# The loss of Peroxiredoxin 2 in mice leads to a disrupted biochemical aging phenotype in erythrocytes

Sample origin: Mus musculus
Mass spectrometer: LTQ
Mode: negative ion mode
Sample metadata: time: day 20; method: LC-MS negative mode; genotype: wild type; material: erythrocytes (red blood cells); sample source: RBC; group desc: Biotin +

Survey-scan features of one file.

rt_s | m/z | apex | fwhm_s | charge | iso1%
250 | 415.5 | 1.7e3 | 10 | - | -
250 | 456.4 | 1.7e3 | 9 | - | -
250 | 618.5 | 1.7e3 | 3 | - | -
250 | 499.4 | 1.6e3 | 3 | - | -
250 | 348.8 | 1.5e3 | 9 | - | -
250 | 356.2 | 2.6e3 | 5 | - | -
250 | 673.3 | 2.5e3 | 1 | 1 | 50
250 | 374.8 | 1.7e3 | 4 | - | -
250 | 502.9 | 1.5e3 | 13 | - | -
250 | 592.8 | 1.4e3 | 5 | - | -
251 | 428.0 | 2.2e3 | 1 | - | -
251 | 547.0 | 1.9e3 | 3 | - | -
251 | 523.5 | 1.5e3 | 5 | - | -
251 | 407.0 | 1.4e3 | 8 | - | -
251 | 503.4 | 1.3e3 | 3 | - | -
251 | 411.0 | 1.3e3 | 4 | - | -
251 | 280.6 | 2.7e3 | 5 | - | -
251 | 433.5 | 1.7e3 | 7 | - | -
251 | 238.2 | 1.5e3 | 7 | - | -
251 | 452.8 | 1.3e3 | 9 | - | -
252 | 237.1 | 3.4e3 | 3 | - | -
252 | 392.6 | 2.1e3 | 10 | - | -
252 | 471.9 | 1.7e3 | 4 | - | -
252 | 381.6 | 1.5e3 | 3 | - | -
252 | 354.2 | 1.4e3 | 3 | - | -
252 | 272.4 | 2.2e3 | 9 | - | -
252 | 435.4 | 1.6e3 | 9 | - | -
252 | 474.6 | 1.5e3 | 5 | - | -
252 | 655.2 | 1.3e3 | 6 | - | -
253 | 226.2 | 2.7e3 | 9 | - | -
253 | 326.7 | 2.6e3 | 4 | - | -
253 | 344.0 | 1.6e3 | 4 | - | -
253 | 491.8 | 1.6e3 | 9 | - | -
253 | 471.0 | 1.6e3 | 7 | - | -
253 | 546.0 | 1.4e3 | 7 | - | -
253 | 502.1 | 5.3e3 | 3 | - | -
253 | 387.1 | 2.5e3 | 5 | - | -
253 | 325.1 | 1.9e3 | 24 | - | -
253 | 345.7 | 1.5e3 | 7 | - | -
253 | 449.9 | 1.4e3 | 4 | - | -
